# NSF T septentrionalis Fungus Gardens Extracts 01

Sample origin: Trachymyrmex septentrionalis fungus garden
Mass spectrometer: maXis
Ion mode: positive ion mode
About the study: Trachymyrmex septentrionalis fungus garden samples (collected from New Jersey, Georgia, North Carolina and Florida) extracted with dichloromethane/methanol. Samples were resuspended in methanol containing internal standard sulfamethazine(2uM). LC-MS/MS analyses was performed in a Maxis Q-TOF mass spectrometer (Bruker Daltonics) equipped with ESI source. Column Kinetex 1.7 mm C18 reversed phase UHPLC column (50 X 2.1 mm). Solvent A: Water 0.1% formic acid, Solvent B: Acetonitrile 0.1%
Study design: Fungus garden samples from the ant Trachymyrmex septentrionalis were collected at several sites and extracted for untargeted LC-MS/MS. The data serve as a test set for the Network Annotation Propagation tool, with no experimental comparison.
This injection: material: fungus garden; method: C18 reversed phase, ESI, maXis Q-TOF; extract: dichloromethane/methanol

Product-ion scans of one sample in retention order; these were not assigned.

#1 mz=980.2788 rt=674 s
         m/z          int
=========================
    207.0346           15
    221.0936           15
    225.0388           13
    239.0930           60
    240.0948           30
    277.1877           17
    281.0475           14
    283.2668           18
    295.1010           18
    299.0606           43
    301.0641           14
    355.0700           35
    357.0720           14
    359.0292           19
    428.8625           13
    429.0873          100
    430.0953           24
    431.0956           53
    503.1039           99
    504.1108           44
    505.1051           21
    975.7390           13

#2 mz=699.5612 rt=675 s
         m/z          int
=========================
    234.2260           18
    280.2113           17
    301.1758           19
    306.1780           15
    331.2692           20
    367.3006           20
    381.3258           24
    441.2500           20
    449.2946           13
    485.5001           14
    578.5112           14
    593.4186           19
    603.5558           14
    618.8173           14
    652.0423           16
    666.5582           15
    682.5474           25
    696.5540           32
    696.6393           21
    697.5063           26
    697.5411           18
    699.5607          100

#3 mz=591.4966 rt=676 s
         m/z          int
=========================
    206.1982            6
    209.1241            8
    247.2453           12
    298.1109           10
    310.3051            5
    330.2426            7
    336.2546           25
    355.0015            8
    533.2095           10
    555.4505           10
    576.4276            9
    577.4464            9
    588.5430            6
    589.4937            9
    589.5399           29
    591.4949          100

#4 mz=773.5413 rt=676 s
         m/z          int
=========================
    184.0763           12
    195.0038          100
    197.0847           17
    217.0841            6
    231.0867            7
    288.1613            7
    353.3050            8
    453.2701            6
    489.2502            8
    575.5065           17
    576.4958           16
    577.5051            7
    587.3390            7
    588.3301            7
    597.4709            7
    598.5027           19
    599.4893           11
    607.5479            9
    633.5484           19
    704.6013            8
    728.4991           13
    729.4852           10

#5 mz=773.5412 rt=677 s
         m/z          int
=========================
    179.1811            8
    189.0908            8
    195.0032          100
    196.0061           14
    210.9756            9
    279.2661           12
    313.2740           15
    342.1847            9
    415.2125           10
    449.2024            9
    475.1872           15
    575.5000           17
    576.5029           27
    577.4905           12
    589.5225           11
    597.4838           12
    599.4849           14
    633.5426           12
    633.5748           10
    727.4193            9
    729.4733            9
    770.5173           20

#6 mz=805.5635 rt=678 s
         m/z          int
=========================
    198.9770          100
    251.1306           49
    259.0412           53
    295.1134           46
    325.2855           80
    341.2078           54
    351.1483           53
    361.3094           68
    404.3516           47
    478.3358           46
    589.5090           76
    591.4379           48
    624.5453           46
    625.5012           50
    631.5316           47
    632.5372           52
    707.5250           46
    749.5591           70
    749.7112           48
    803.5219           68
    803.6015           96
    803.6832           51

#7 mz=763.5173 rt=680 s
         m/z          int
=========================
    195.0028           16
    320.1897           15
    453.2188           14
    495.2697           44
    551.3333           34
    575.5054           80
    576.5168           20
    579.3556           57
    580.3575           26
    589.5179           16
    603.5318           82
    604.5374           20
    607.3939           37
    608.3983           23
    625.5170           87
    626.5153           28
    664.3155           33
    705.5071          100
    706.5021           58
    723.4943           66
    724.5002           15
    763.5174           22

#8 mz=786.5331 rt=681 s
         m/z          int
=========================
    195.0055           24
    439.2013            5
    495.2640           40
    496.2698           17
    551.3290           86
    552.3334           30
    553.3373            8
    589.5187            9
    607.3916          100
    608.3966           35
    609.3969           11
    611.5198            3
    663.4507           33
    664.4571           19
    665.4619            5
    728.4969            4
    783.5149            6
    784.5285            3
    786.5240            4

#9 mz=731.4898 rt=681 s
         m/z          int
=========================
    236.0941           10
    239.1047            5
    353.2279            7
    361.3117            6
    551.3275           16
    552.3224           12
    589.5128           11
    590.5220            9
    607.3784            8
    647.4180           11
    662.4381            5
    686.4374           24
    687.4421           52
    688.4415            9
    692.4159            7
    727.4808           56
    727.5322           11
    727.7272            7
    728.4860          100
    729.4921           48
    729.5612            7
    731.4963            7

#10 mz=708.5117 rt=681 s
         m/z          int
=========================
    327.0744            8
    377.3168           16
    395.3295           14
    396.3268            9
    439.1948           11
    453.2209           36
    454.2283           10
    495.2657           51
    496.2683           19
    551.3278          100
    552.3303           14
    579.3625           31
    580.3716           26
    581.3676           10
    607.3930           70
    607.4702            6
    608.3923           34
    611.5098            6
    663.4515           27
    664.4515            7
    705.4993           15
    706.5056           15

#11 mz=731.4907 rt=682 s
         m/z          int
=========================
    197.0875            5
    237.0849            6
    495.2754            5
    496.2646            7
    551.3265           17
    552.3242            7
    563.5023            8
    577.5170            6
    589.5157            8
    590.5226           11
    607.3887           20
    647.4203           11
    686.4342           29
    687.4398           37
    688.4444            8
    722.3719            8
    727.4849           48
    727.5731            9
    728.4848          100
    728.7043            5
    729.4903           61
    729.5750            9

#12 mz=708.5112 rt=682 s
         m/z          int
=========================
    327.0817           18
    377.3189           13
    378.2976            7
    378.3317            8
    395.3283           12
    453.2178           29
    454.2191           13
    495.2630           36
    496.2701           17
    551.3282          100
    552.3317           26
    553.3368           12
    579.3618           58
    580.3672           24
    590.0244            7
    607.3895           71
    608.3932           21
    611.5135            7
    663.4525           18
    664.4554           10
    705.4977           42
    706.4997           30

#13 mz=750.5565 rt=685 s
         m/z          int
=========================
    178.1639           17
    258.0881           33
    279.0750           21
    378.3322           20
    551.3412           22
    563.4990          100
    564.5110           20
    575.4997           23
    589.5237           25
    590.5292           26
    607.4014           23
    607.5391           23
    608.5335           17
    611.4918           43
    612.5176           43
    692.5784           22
    705.4979           56
    706.5023           26
    746.6799           32
    748.2441           19
    748.5287           52
    750.5494           22

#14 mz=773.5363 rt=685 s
         m/z          int
=========================
    195.0038          100
    196.0058            7
    309.2859            8
    354.9146            7
    390.1806            8
    487.2508            7
    495.2757            8
    515.2707            9
    534.2828            7
    575.5051           12
    576.5049           17
    597.4799            9
    599.4786            7
    629.5184            8
    633.5486            7
    634.5484           15
    705.5024           11
    728.4988           11
    729.4944            8
    771.4991           18
    771.6445            9
    773.5429           15

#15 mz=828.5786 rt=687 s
         m/z          int
=========================
    219.1154           11
    221.0830           22
    236.0778           11
    239.0928           12
    281.0487           24
    299.0597           34
    301.0710           11
    342.2498           12
    355.0702          100
    359.0247           19
    400.9872           12
    415.0396           38
    418.9886           21
    429.0945           12
    453.2218           21
    579.3566           28
    580.3716           23
    705.4979           60
    706.5032           35
    707.5088           13
    762.5112           16
    825.6144           12

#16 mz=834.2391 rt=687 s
         m/z          int
=========================
    225.0437           35
    239.0954           48
    241.0949           19
    281.0545           19
    282.0583           13
    299.0645           49
    300.0566           14
    301.0630           12
    341.0199           17
    355.0713          100
    356.0733           32
    357.0692           25
    359.0309           23
    373.0832           13
    415.0306           24
    416.0377           19
    429.0908           15
    579.3593           16
    705.4963           48
    706.5121           13
    766.4804           10
    832.6499           12

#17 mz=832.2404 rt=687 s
         m/z          int
=========================
    221.0871           15
    223.0626            8
    239.0967           27
    240.0974           16
    281.0517           10
    285.0100           12
    299.0642           22
    341.0165           12
    344.9739            9
    355.0708          100
    356.0764            9
    357.0633           15
    359.0340           14
    373.0765            7
    401.9998            8
    415.0358           13
    416.0450           19
    417.0353            7
    418.9966            6
    579.3657            9
    705.5136           11
    706.5085            9

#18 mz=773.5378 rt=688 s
         m/z          int
=========================
    169.9866            7
    182.0007            7
    195.0014          100
    196.0052           26
    223.1993            7
    232.1069            8
    324.2847            8
    575.5107           25
    576.5087           23
    577.5178            7
    579.4333            7
    579.5316            9
    597.4720           13
    598.4846           10
    598.5786            8
    633.5510           14
    727.4945            7
    728.4804           12
    729.4814            7
    769.4907            9
    769.5532            7
    771.5113           24

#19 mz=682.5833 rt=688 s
         m/z          int
=========================
    237.2217           14
    309.2856           12
    333.2902           41
    351.3025           69
    352.2832           50
    353.2974           12
    369.3110           89
    370.3170           24
    397.3366           12
    439.1996           12
    495.2678           53
    496.2625           18
    551.3336          100
    552.3392           24
    554.3478           18
    563.5071           21
    585.4819           31
    586.4993           12
    607.3901           63
    608.3918           26
    663.4468           31
    664.4597           18

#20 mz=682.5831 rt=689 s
         m/z          int
=========================
    254.2469           13
    306.2978           10
    334.2984           10
    351.3013          100
    352.2864           73
    353.2918           21
    369.3140           56
    370.3102           16
    387.3330           11
    439.2036           12
    495.2665           33
    496.2682           24
    551.3295           92
    552.3293           47
    553.3362           10
    563.5032           34
    564.4941           15
    585.4916           10
    607.3911           53
    608.3877           11
    663.4520           21
    682.5770           15

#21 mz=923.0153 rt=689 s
         m/z          int
=========================
    203.1375            6
    215.0980            6
    217.1056           58
    218.1080            5
    309.2589            4
    317.8621            4
    371.1063            5
    402.2017            5
    445.1314            5
    569.2167           10
    615.2070            5
    645.2482            7
    646.2247            7
    683.3173            4
    693.4334            5
    727.4751            5
    740.5076            5
    752.5110            5
    918.5721            7
    919.5673            8
    920.6651            6
    923.0153          100

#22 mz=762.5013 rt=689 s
         m/z          int
=========================
    195.0026           18
    216.9934            4
    327.0791            6
    441.2319            4
    453.2256            6
    454.2274            4
    564.5098            6
    575.4998           32
    576.5037            9
    579.3610           60
    580.3580           16
    589.5231           11
    603.5357           55
    604.5457            7
    625.5175           38
    705.5012          100
    706.5033           39
    707.4986            7
    723.4885           21
    725.5556            4
    760.5291            5
    762.4980           57

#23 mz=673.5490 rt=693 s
         m/z          int
=========================
    219.2141            5
    359.3055            4
    373.2867            6
    375.2798            5
    375.3000            7
    377.3171           15
    378.2956           14
    379.3217            4
    391.2990           10
    392.3009            5
    392.3826            5
    395.3328           17
    397.3442            6
    414.2752            4
    559.4760           33
    560.4620            4
    576.5079            4
    615.5836            9
    656.5288           10
    657.5417            9
    671.6160            5
    673.5433          100

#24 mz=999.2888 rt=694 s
         m/z          int
=========================
    267.0017            8
    281.0488           18
    285.0066           10
    286.0059           11
    297.0864           14
    299.0651           10
    341.0211           13
    355.0710          100
    356.0711           18
    357.0745           10
    358.0674           15
    359.0334           15
    361.0235           10
    371.1008           27
    372.1067           25
    373.0960            9
    429.0938           34
    430.0866           12
    431.0909           12
    445.1199           11
    446.1245            8
    553.9979            9

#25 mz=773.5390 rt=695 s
         m/z          int
=========================
    185.9860            9
    195.0050          100
    196.0096           13
    210.0721           10
    235.1022            9
    266.2642           10
    299.0663           12
    359.0373           10
    441.2406           14
    520.2430            9
    559.3991            9
    575.5001           17
    577.5141           21
    597.4814           23
    598.4850           14
    615.5494           11
    705.4933           10
    727.4854            9
    728.4866           26
    730.5067            9
    770.5006           11
    771.5253           12

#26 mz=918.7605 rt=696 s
         m/z          int
=========================
    217.1059           68
    233.1774           11
    303.0680            9
    309.2779           77
    310.2847           37
    311.2960          100
    312.2980           19
    312.3275            7
    421.3091            7
    578.2758            9
    579.2817            7
    591.2628            8
    607.2535            8
    622.2712           17
    623.2877            9
    637.4910            9
    691.4608            8
    902.5480            8
    914.6591           19
    915.5408           19
    915.6743            8
    916.5652            7

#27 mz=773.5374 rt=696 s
         m/z          int
=========================
    195.0048          100
    196.0061           11
    237.1164            8
    265.2639           10
    275.1270            8
    355.0697           11
    441.2257            9
    467.1754            8
    565.5037           11
    575.4915           13
    576.5091           18
    579.5357            8
    597.4916           21
    598.4890           15
    634.5585           12
    697.6337            9
    727.5150           10
    728.4814           11
    729.4976            9
    729.9921            9
    771.6154           10
    773.5354            9

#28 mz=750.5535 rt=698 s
         m/z          int
=========================
    203.0508           11
    265.2567           12
    283.2956           14
    326.2723            8
    561.5349            9
    563.5017          100
    564.5157           24
    575.4998           22
    576.4934           13
    579.3654           13
    590.5050           10
    590.5403           10
    605.5302           12
    605.5798           13
    611.4484           10
    611.4969           25
    705.5112           18
    706.5235            9
    709.4699           17
    747.5864           14
    748.4930           15
    750.5533           46

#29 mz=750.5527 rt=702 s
         m/z          int
=========================
    182.0564            3
    198.0816            3
    239.1060            3
    246.2289            3
    413.3189            3
    477.3594            3
    563.5068            9
    564.5180            4
    576.5032            4
    605.5341            3
    611.4979            4
    612.5038            3
    705.5027            3
    709.4963            2
    709.5231            4
    721.5507            3
    747.4891            3
    747.5811            5
    747.6459            3
    747.7300            5
    748.6884            5
    750.5494          100

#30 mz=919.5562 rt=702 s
         m/z          int
=========================
    198.0944           10
    218.1043            9
    309.2776           27
    310.2938            8
    310.3110           11
    311.2933           30
    312.2911            8
    476.2473           15
    509.3850            9
    531.2369           18
    591.2561          100
    592.2572           26
    593.2685           19
    607.2487           10
    659.2820           15
    677.2992           22
    678.2984           20
    679.2922           10
    687.3347           10
    857.5663           10
    917.6588           14
    919.5578           32

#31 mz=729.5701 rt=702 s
         m/z          int
=========================
    177.0541            4
    190.1681            5
    197.0813           33
    198.0840           10
    203.1084            5
    217.1940            5
    223.1041            7
    229.2098            5
    231.1046            6
    231.2132            4
    235.0975            6
    237.1176            4
    243.0945            4
    257.2306            5
    262.1973            4
    367.2105            4
    419.2565            4
    577.5209            7
    589.5168            4
    590.5093            4
    727.4797          100
    727.5787            6

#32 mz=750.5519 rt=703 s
         m/z          int
=========================
    205.0838            4
    214.1731            5
    222.0926            3
    224.0925            3
    231.0975            3
    251.1244            3
    278.1724            3
    293.1754            3
    328.2892            3
    350.1685            3
    433.2865            3
    491.3486            3
    563.5023           16
    568.3209            3
    576.5051            3
    577.5181            3
    605.5556            3
    719.5301            4
    747.5884            4
    747.6491            4
    748.5058            3
    750.5508          100

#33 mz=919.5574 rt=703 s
         m/z          int
=========================
    217.1033           19
    217.1621           14
    309.2789           12
    311.2889           11
    355.3301           13
    520.2547           11
    531.2297           11
    559.2385           19
    577.5626           14
    591.2639           70
    592.2706           45
    593.2757           18
    594.3160           16
    635.3149           11
    659.2776           18
    676.3134           16
    677.2969          100
    678.3068           32
    856.6016           12
    905.5475           12
    917.5582           20
    919.5588           46

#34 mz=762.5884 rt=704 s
         m/z          int
=========================
    195.0051           22
    197.0096           16
    327.2338           15
    349.2913           15
    367.1788           16
    380.7739           17
    575.5063           38
    579.3599           60
    580.3673           40
    589.5276           17
    603.5385           72
    604.5472           23
    625.5045           37
    626.5369           21
    650.4588           18
    650.5831           16
    705.5001          100
    706.5032           69
    719.5183           15
    723.4974           66
    759.6710           20
    762.5945           44

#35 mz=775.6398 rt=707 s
         m/z          int
=========================
    195.0033            5
    199.1010            8
    224.2366            7
    265.2544           10
    285.0162            7
    355.0632            6
    359.0450            6
    561.4355            6
    562.9752            7
    579.3599            6
    589.5181           11
    633.5308           10
    656.5585           11
    709.5358            6
    719.5219           12
    739.4536            6
    742.5676            5
    772.5309           13
    773.5341            9
    773.5873           10
    773.8082            6
    775.6412          100

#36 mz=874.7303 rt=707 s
         m/z          int
=========================
    177.0526            6
    231.2169            5
    257.1288            5
    262.2594            5
    294.1465            6
    307.2530            7
    309.2807          100
    310.2796           12
    311.2921           68
    312.2993           13
    463.3685            5
    516.3670            6
    575.5273            5
    597.4879            7
    598.2576            7
    705.5068            7
    749.5417            7
    805.4972            6
    841.6307            5
    872.5898            6
    872.7112            5
    872.9403            5

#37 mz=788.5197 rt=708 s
         m/z          int
=========================
    195.0013           23
    198.9777           10
    217.1989            3
    223.0635            3
    327.2247            3
    342.2436            3
    381.2491            4
    456.2522            4
    459.3308            3
    494.3929            3
    515.2676            4
    521.2753            3
    575.5153            4
    590.5248            5
    591.5341            4
    633.5447            3
    718.4616            3
    727.4763            4
    741.4385            3
    752.5566            5
    786.6991            3
    788.5123          100

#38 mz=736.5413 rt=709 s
         m/z          int
=========================
    239.2385            8
    327.0793            9
    453.2198           14
    467.2314            7
    549.4823           13
    563.4960           10
    577.5148           16
    579.3536           20
    580.3580            7
    593.3738           34
    594.3790           11
    599.5079           25
    676.5849           12
    677.5891            6
    695.5230            8
    697.4823           11
    719.5184          100
    720.5203           40
    721.5167           17
    733.4692            6
    733.6201            8
    734.6268           15

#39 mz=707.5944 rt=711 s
         m/z          int
=========================
    239.2471           22
    294.2812           16
    327.0780           21
    377.3151           62
    395.3304          100
    396.3364           23
    414.3460           28
    437.2230           17
    449.2046           23
    563.5008           19
    570.9147           17
    579.3681           47
    580.3519           35
    589.5208           74
    590.5182           32
    611.5035           42
    612.5201           25
    704.5685           28
    705.4336           35
    705.4957           33
    705.5591           21
    707.5901           43

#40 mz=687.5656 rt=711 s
         m/z          int
=========================
    209.1484           11
    214.1401           18
    221.0903           13
    226.0408           13
    258.1916           14
    299.0646           18
    337.3048           11
    343.0203           13
    347.2207           11
    359.0353           21
    389.2484           18
    391.2942           13
    549.4887           18
    564.5040           17
    574.4942           15
    576.4731           15
    669.5568           12
    670.5358           16
    684.5825           25
    685.4376           46
    685.5388           15
    687.5601          100

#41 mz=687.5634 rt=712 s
         m/z          int
=========================
    191.1773            7
    222.0846           13
    239.1054            7
    281.0515            7
    345.2791           10
    351.3019            8
    353.3039            9
    355.0709            9
    391.2908           19
    395.3207           14
    457.3936            9
    549.4919           17
    564.4884            8
    564.5319            9
    573.5014           15
    577.4814            8
    586.4941            8
    631.5805            7
    643.5538            7
    685.4373           59
    685.7119            9
    687.5628          100

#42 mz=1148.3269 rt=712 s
         m/z          int
=========================
    295.0963            9
    297.0855           16
    298.0853           17
    299.0580           29
    341.0143           11
    355.0708          100
    356.0703           23
    357.0653           26
    359.0294           25
    360.0428           14
    371.1050           50
    372.0956           16
    372.1212            8
    373.0915           15
    374.0918           11
    429.0882           66
    430.0886           36
    432.0915            9
    446.1176           22
    447.1237           12
    449.0999           14
    503.1081            9

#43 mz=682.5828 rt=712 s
         m/z          int
=========================
    248.2303            9
    299.0648            9
    305.2912           10
    306.2807           11
    324.3135            9
    331.2698            9
    351.3001          100
    352.2887           57
    353.2853           16
    369.3095           82
    370.3156           16
    371.3106           13
    377.3090           12
    495.2707           10
    551.3364           22
    563.5001           29
    564.5056           17
    585.4791           11
    586.4829           11
    607.3942           10
    680.6080           10
    682.5906           17

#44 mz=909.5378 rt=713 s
         m/z          int
=========================
    197.0827          100
    201.1652           24
    232.1116           26
    238.1158           45
    359.0276           50
    376.2916           36
    403.1954           29
    516.2469           30
    539.2247           23
    548.2830           25
    563.4991           23
    576.2703           35
    577.2738           44
    662.2946           57
    663.3004           65
    664.3118           33
    669.4059           23
    905.5702           80
    905.7037           27
    906.5513           50
    907.5269           43
    907.7501           38

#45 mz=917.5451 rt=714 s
         m/z          int
=========================
    309.2806           10
    343.2013            6
    449.2790            5
    503.2396           14
    504.2364           10
    589.4854            5
    607.2161            7
    607.2527            9
    608.2815            5
    638.2209            6
    813.5358            7
    830.5538            6
    848.6420            6
    851.5942            5
    856.5714            6
    857.5441            5
    899.5284            7
    902.5612            5
    914.6552            6
    914.7236            6
    915.5728            8
    917.5467          100

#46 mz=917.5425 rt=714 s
         m/z          int
=========================
    321.9319           12
    364.2667           11
    451.3382           10
    463.2137            8
    463.2719            9
    480.9865            8
    503.2407           16
    505.3485           12
    532.0863            9
    534.2362           11
    537.2310           12
    547.1719            8
    593.2608           10
    594.2897           11
    603.5294           12
    607.2538           22
    848.6667           31
    873.5452            8
    899.5297           11
    901.5573           12
    915.1595            9
    917.5388          100

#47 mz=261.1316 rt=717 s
         m/z          int
=========================
    170.0976           17
    177.1185           10
    220.1507           10
    261.1328          100

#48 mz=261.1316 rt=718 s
         m/z          int
=========================
    168.0983           16
    184.0990            6
    186.1110           10
    206.1179           17
    219.1036           11
    230.8879           10
    231.0893           12
    243.1509           12
    259.1847            9
    261.1326          100

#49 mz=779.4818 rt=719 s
         m/z          int
=========================
    195.0035           58
    198.9774           24
    199.0364            4
    200.9773            4
    247.2458            4
    501.2601            7
    523.2465           19
    579.3575            6
    589.5178           65
    590.5168           16
    593.3790            5
    603.5305            6
    611.4905           10
    625.5263           11
    626.5208            7
    719.5128           20
    720.6050           11
    721.5329            5
    723.4878            4
    775.4962            5
    777.6190            7
    779.4779          100

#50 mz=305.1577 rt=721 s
         m/z          int
=========================
    192.8776            4
    210.0874            4
    212.2342           11
    230.8983            4
    243.1461            3
    287.1667            3
    305.1586          100

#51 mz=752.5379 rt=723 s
         m/z          int
=========================
    195.0010           13
    207.0657            5
    239.2398            6
    313.2728            5
    313.2989            6
    315.2805            5
    492.2332            5
    563.5051          100
    564.5060           40
    565.5145            8
    577.5157           15
    578.5088            9
    589.5107           10
    590.5192            5
    599.5074            5
    607.5386            5
    611.5053           11
    612.5134            9
    631.5757            5
    710.4933            5
    749.4906            5
    750.6978            9

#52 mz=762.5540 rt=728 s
         m/z          int
=========================
    184.0685            5
    195.0026           14
    198.9765            5
    265.2504           12
    339.2878            5
    341.3042            4
    427.2178            8
    564.5057            9
    575.5046           15
    576.5153            5
    577.5178            5
    589.5161           43
    590.5170           10
    603.5346           98
    604.5362           10
    619.5198            6
    621.5411           22
    622.5483            8
    625.5173          100
    626.5236            8
    643.5242            5
    723.4963           54

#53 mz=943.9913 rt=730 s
         m/z          int
=========================
    211.1118           10
    224.1796           12
    252.2712           10
    265.2496           18
    311.9068            9
    314.3104           10
    339.2821           10
    349.0117           10
    441.3708           11
    531.1700            9
    603.5388           17
    665.6340           12
    682.6323          100
    683.6278           35
    684.6382           14
    685.6505           12
    789.4589           11
    809.4644           10
    849.3687           11
    861.2224            9
    942.4558           13
    943.9882           61

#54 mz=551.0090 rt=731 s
         m/z          int
=========================
    184.8916           47
    213.0425           71
    215.0044           66
    237.2078           41
    240.2401           66
    289.9989           59
    306.9494           38
    368.4551           46
    376.9467           43
    423.7674           55
    424.9878           40
    441.4791           66
    463.6505           55
    473.9765           42
    479.9519           57
    480.9874          100
    482.4960           55
    492.1163           64
    510.4871           58
    523.9564           60
    524.8532           41
    549.4888           89

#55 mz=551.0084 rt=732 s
         m/z          int
=========================
    237.2195           56
    237.9742           43
    239.2453           39
    256.0393           46
    256.1306           42
    331.1673           46
    386.4571           46
    386.9636           52
    407.9752           72
    415.9836           46
    424.4701           43
    424.9825           45
    435.8719           45
    437.1949           47
    441.4722           53
    453.9745          100
    455.4813           42
    479.4698           40
    480.9939           74
    508.7576           55
    545.9581           48
    549.4948           75

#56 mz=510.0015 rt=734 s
         m/z          int
=========================
    214.9188           76
    232.9334           85
    258.8820           59
    285.9961           56
    289.8022           54
    291.9102          100
    317.6638           92
    327.0684           63
    330.8053           91
    355.2065           56
    358.9765           73
    367.7868           57
    379.0698           54
    397.9975           77
    425.0126           54
    432.4890           53
    439.7040           58
    444.0576           90
    444.6944           67
    451.4922           82
    453.0979           61
    507.5016           66

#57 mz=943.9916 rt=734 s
         m/z          int
=========================
    225.2162            9
    424.3666            8
    442.4735            9
    474.8161            8
    544.7766            9
    567.2410            8
    577.5183           10
    586.1877            8
    599.3888           10
    602.4771            8
    603.5430           16
    604.5372            8
    682.6333           26
    683.6268           13
    701.2342            8
    740.4673            9
    797.7126            9
    806.0672            8
    921.7907            7
    922.0068            9
    927.5501            7
    943.9904          100

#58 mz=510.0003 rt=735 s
         m/z          int
=========================
    214.9238           61
    216.9170           43
    229.9659           44
    238.8960           42
    330.9735           68
    339.9851           46
    340.0975           44
    341.9821           58
    370.3476           60
    377.9734           55
    386.4737          100
    387.9896           46
    395.4738           59
    395.7160           58
    424.4859           64
    424.9706           47
    433.9888           97
    442.4842           90
    451.4880           53
    451.9883           78
    455.1826           45
    489.4818           52

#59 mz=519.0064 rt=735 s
         m/z          int
=========================
    231.0043           19
    265.9710           17
    328.8763           17
    338.7810           17
    341.2488           20
    362.1418           16
    371.0907           16
    377.9764           21
    386.4753           23
    395.4847           33
    395.6664           22
    395.9825           16
    396.4789           20
    414.4850           18
    415.3611           16
    424.3719           24
    424.4734          100
    442.4840           60
    451.4844           19
    453.9850           18
    480.4870           27
    498.4836           34

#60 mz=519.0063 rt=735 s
         m/z          int
=========================
    214.9111           15
    218.9450           17
    261.1151           16
    275.0574           16
    284.9257           18
    313.2936           15
    368.9626           18
    379.7106           15
    386.4773           64
    395.4853           55
    404.4960           17
    412.2055           16
    414.4800           27
    424.4822          100
    424.9376           15
    433.9465           20
    434.0026           19
    451.4802           37
    480.4829           27
    489.4762           20
    489.9225           15
    498.4847           18

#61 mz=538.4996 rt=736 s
         m/z          int
=========================
    232.9702           63
    302.8154           52
    312.8692           52
    315.7371           53
    394.8640           55
    397.8224           56
    398.8362           53
    404.7683           62
    414.4629           64
    428.7902           65
    429.1664           64
    434.0707          100
    434.2587           55
    450.4818           52
    451.4937           54
    453.9698           54
    480.4801           60
    489.4879           70
    494.6668           53
    503.9957           66
    505.8657           64
    508.2810           54

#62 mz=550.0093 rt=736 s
         m/z          int
=========================
    214.9234           75
    233.0699           47
    238.2220           46
    247.9855           47
    267.9897           50
    274.9394           52
    309.9859           70
    322.8487           47
    335.0026           60
    343.0399           49
    375.9974           50
    383.9634           67
    386.4767           63
    395.2095           51
    421.9536           52
    431.4978          100
    453.9496           71
    463.7545           62
    471.9939           48
    480.4775           57
    481.2634           51
    485.0080           51

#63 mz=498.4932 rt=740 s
         m/z          int
=========================
    278.8246           51
    297.7993           54
    304.8114           49
    312.7723           51
    312.9655           51
    332.9646           55
    344.3046           65
    352.2689           67
    377.9744           55
    382.7726           62
    386.4766           98
    386.9867           77
    392.4223           48
    397.8672           75
    408.7987           58
    433.4789          100
    433.9284           56
    443.9821           61
    453.7877           61
    480.4686           55
    480.4973           63
    489.9023           46
